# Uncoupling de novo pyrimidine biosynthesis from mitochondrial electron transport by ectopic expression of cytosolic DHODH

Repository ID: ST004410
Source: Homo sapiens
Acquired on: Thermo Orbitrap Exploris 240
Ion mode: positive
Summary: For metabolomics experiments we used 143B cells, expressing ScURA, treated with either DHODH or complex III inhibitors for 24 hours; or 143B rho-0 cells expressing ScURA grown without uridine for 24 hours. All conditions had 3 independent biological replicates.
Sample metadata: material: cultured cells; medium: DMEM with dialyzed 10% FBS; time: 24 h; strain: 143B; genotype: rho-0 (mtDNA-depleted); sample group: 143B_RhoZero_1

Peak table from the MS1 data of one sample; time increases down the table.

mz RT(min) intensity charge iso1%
85.076 0.44 5.1e5 - -
103.087 0.44 2.6e5 - -
98.071 0.44 1.4e5 - -
239.149 0.46 2.4e5 - -
103.087 0.63 1.9e5 - -
98.071 0.63 1.4e5 - -
354.036 0.73 4.9e4 - -
178.107 0.90 5.5e4 - -
194.085 0.92 6.2e5 - -
100.078 0.95 5.6e4 - -
445.165 0.98 9.7e4 - -
342.202 1.03 1.4e5 - -
812.544 1.06 9.4e5 1 30
627.535 1.06 8.9e5 1 56
766.559 1.06 8.5e5 1 45
568.457 1.06 8.1e5 1 28
840.575 1.06 7.5e5 1 40
790.559 1.06 7.1e5 1 56
814.560 1.06 4.8e5 1 41
577.519 1.06 4.7e5 - -
760.513 1.06 4.6e5 - -
880.591 1.06 4.3e5 1 50
810.529 1.06 4.2e5 - -
876.559 1.06 3.6e5 - -
475.297 1.06 3.2e5 - -
885.548 1.06 3.0e5 - -
385.274 1.06 3.0e5 - -
887.564 1.06 2.9e5 - -
884.544 1.06 2.9e5 - -
596.489 1.06 2.8e5 - -
492.324 1.08 1.1e6 1 26
87.512 1.08 9.7e5 - -
550.447 1.08 6.3e5 - -
625.519 1.08 5.9e5 - -
504.323 1.08 4.5e5 - -
852.559 1.08 3.8e5 - -
722.512 1.08 3.8e5 1 74
603.535 1.08 3.5e5 - -
642.495 1.08 3.3e5 - -
774.544 1.08 3.2e5 - -
339.289 1.08 3.2e5 - -
165.055 1.08 2.7e5 - -
878.575 1.08 2.6e5 - -
706.452 1.08 2.1e5 - -
578.478 1.08 2.1e5 - -
754.571 1.08 1.8e5 - -
90.066 1.08 1.6e5 - -
716.523 1.09 1.0e6 1 43
184.073 1.09 9.1e5 - -
860.616 1.09 7.5e5 1 74
819.610 1.09 7.3e5 - -
797.589 1.09 5.3e5 - -
854.571 1.09 5.0e5 1 36
618.400 1.09 4.8e5 - -
494.348 1.09 3.7e5 - -
750.564 1.09 3.7e5 - -
749.615 1.09 3.6e5 - -
87.399 1.09 3.5e5 - -
190.146 1.09 3.5e5 - -
706.572 1.09 3.1e5 - -
628.195 1.09 3.0e5 - -
89.954 1.09 3.0e5 - -
739.511 1.09 2.9e5 - -
691.510 1.09 2.9e5 - -
85.399 1.09 2.7e5 - -
882.602 1.09 2.7e5 - -
554.176 1.09 2.4e5 - -
834.529 1.09 2.2e5 - -
734.497 1.09 2.1e5 - -
612.165 1.09 2.0e5 - -
522.415 1.09 2.0e5 - -
73.717 1.09 1.9e5 - -
88.290 1.09 1.9e5 - -
703.545 1.09 1.5e5 - -
794.571 1.11 1.1e6 1 54
822.638 1.11 9.6e5 1 57
740.523 1.11 9.3e5 1 57
692.523 1.11 9.1e5 1 58
721.595 1.11 9.0e5 - -
764.522 1.11 7.1e5 1 57
830.569 1.11 7.1e5 1 59
371.101 1.11 6.7e5 - -
87.176 1.11 6.7e5 - -
89.843 1.11 6.6e5 - -
742.539 1.11 6.1e5 1 69
811.669 1.11 5.3e5 - -
822.601 1.11 5.0e5 1 49
79.842 1.11 4.6e5 - -
780.589 1.11 4.5e5 - -
84.733 1.11 4.4e5 - -
75.609 1.11 3.9e5 - -
78.616 1.11 3.7e5 - -
858.600 1.11 3.5e5 1 79
371.315 1.11 3.3e5 - -
89.619 1.11 3.3e5 - -
690.458 1.11 3.3e5 - -
81.171 1.11 3.0e5 - -
688.528 1.11 2.8e5 - -
87.623 1.11 2.6e5 - -
662.512 1.11 2.4e5 - -
